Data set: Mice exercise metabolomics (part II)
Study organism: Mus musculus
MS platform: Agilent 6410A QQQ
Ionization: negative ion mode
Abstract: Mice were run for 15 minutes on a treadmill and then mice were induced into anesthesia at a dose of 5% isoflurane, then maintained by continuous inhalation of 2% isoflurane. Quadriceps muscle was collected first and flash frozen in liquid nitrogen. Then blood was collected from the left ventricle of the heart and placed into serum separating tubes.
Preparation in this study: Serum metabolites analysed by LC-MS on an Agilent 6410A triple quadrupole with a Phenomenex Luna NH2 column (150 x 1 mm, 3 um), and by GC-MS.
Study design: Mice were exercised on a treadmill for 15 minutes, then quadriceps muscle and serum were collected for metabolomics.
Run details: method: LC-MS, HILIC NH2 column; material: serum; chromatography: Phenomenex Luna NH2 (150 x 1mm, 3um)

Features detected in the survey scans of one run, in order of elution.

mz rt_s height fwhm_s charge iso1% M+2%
235.182 12 1.2e3 32 - - -
274.055 14 1.4e3 8 - - -
287.915 14 7.5e2 8 - - -
225.085 15 7.1e2 6 - - -
327.015 15 6.8e2 11 - - -
199.172 16 1.1e3 26 - - -
233.925 19 1.3e3 30 - - -
331.101 19 6.8e2 13 - - -
330.081 20 8.2e2 18 - - -
325.022 21 1.3e3 7 - - -
386.819 21 6.6e2 27 - - -
185.156 22 7.0e2 6 - - -
272.884 23 9.3e2 26 - - -
199.168 23 9.2e2 9 - - -
880.015 23 7.7e2 6 - - -
274.053 24 1.3e3 22 - - -
332.917 25 8.6e2 27 - - -
129.092 26 9.3e2 24 - - -
214.916 27 8.4e2 13 - - -
190.015 27 6.9e2 17 - - -
171.103 28 7.4e2 22 - - -
326.027 28 7.3e2 16 - - -
880.025 28 6.8e2 15 - - -
345.089 29 1.0e3 9 - - -
388.822 29 7.1e2 20 - - -
341.034 30 8.6e2 50 - - -
271.160 30 8.5e2 10 - - -
330.970 30 8.3e2 9 - - -
365.032 30 7.5e2 29 - - -
544.966 30 6.8e2 69 - - -
325.023 32 1.2e3 7 - - -
121.033 32 8.1e2 8 - - -
160.846 33 7.5e2 6 - - -
190.018 33 6.7e2 10 - - -
313.910 33 6.7e2 22 - - -
146.026 34 7.4e2 12 - - -
173.960 34 7.1e2 11 - - -
330.919 35 1.8e3 19 - - -
209.068 35 9.9e2 25 - - -
287.914 35 9.8e2 15 - - -
241.220 35 7.6e2 6 - - -
185.156 35 7.4e2 11 - - -
256.238 36 1.5e3 22 - - -
314.907 36 9.4e2 17 - - -
380.976 37 7.9e2 24 - - -
271.155 37 7.1e2 5 - - -
176.053 42 2.2e3 4 - - -
271.090 42 9.9e2 11 - - -
257.929 42 8.2e2 7 - - -
330.087 42 7.9e2 7 - - -
284.272 44 7.1e2 18 - - -
250.041 45 6.9e2 5 - - -
330.972 46 8.5e2 4 - - -
276.056 46 7.1e2 6 - - -
1033.989 46 7.0e2 25 - - -
365.030 46 6.8e2 4 - - -
211.063 47 7.5e2 11 - - -
494.975 47 7.2e2 13 - - -
352.857 47 6.9e2 43 - - -
314.905 48 1.0e3 11 - - -
287.912 48 8.7e2 15 - - -
286.100 49 6.7e2 11 - - -
330.980 50 9.2e2 5 - - -
135.971 50 8.4e2 7 - - -
329.091 50 7.7e2 8 - - -
233.926 51 1.1e3 8 - - -
136.893 51 1.1e3 23 - - -
141.016 51 1.0e3 8 - - -
339.036 53 1.3e3 54 - - -
880.015 53 8.8e2 5 - - -
234.005 53 7.8e2 17 - - -
288.068 53 7.4e2 16 - - -
272.883 54 1.1e3 11 - - -
129.094 54 1.1e3 18 - - -
284.267 54 8.0e2 10 - - -
256.238 55 1.3e3 10 - - -
209.068 55 1.1e3 42 - - -
380.980 55 6.6e2 45 - - -
208.072 56 2.0e3 23 - - -
271.157 56 8.8e2 37 - - -
326.033 56 7.3e2 17 - - -
251.038 56 7.2e2 11 - - -
194.910 58 1.3e3 13 - - -
345.093 59 9.0e2 13 - - -
331.098 60 1.0e3 23 - - -
316.066 60 6.8e2 19 - - -
211.931 61 7.7e2 17 - - -
211.065 61 6.9e2 38 - - -
435.083 61 6.6e2 19 - - -
199.807 62 1.0e3 17 - - -
234.008 62 9.2e2 14 - - -
257.929 62 7.8e2 15 - - -
314.907 63 1.2e3 27 - - -
332.917 63 9.9e2 41 - - -
234.925 64 9.7e2 16 - - -
330.978 64 8.9e2 6 - - -
185.155 64 6.9e2 38 - - -
241.222 65 9.1e2 10 - - -
313.908 65 8.8e2 12 - - -
263.057 66 1.8e3 29 - - -
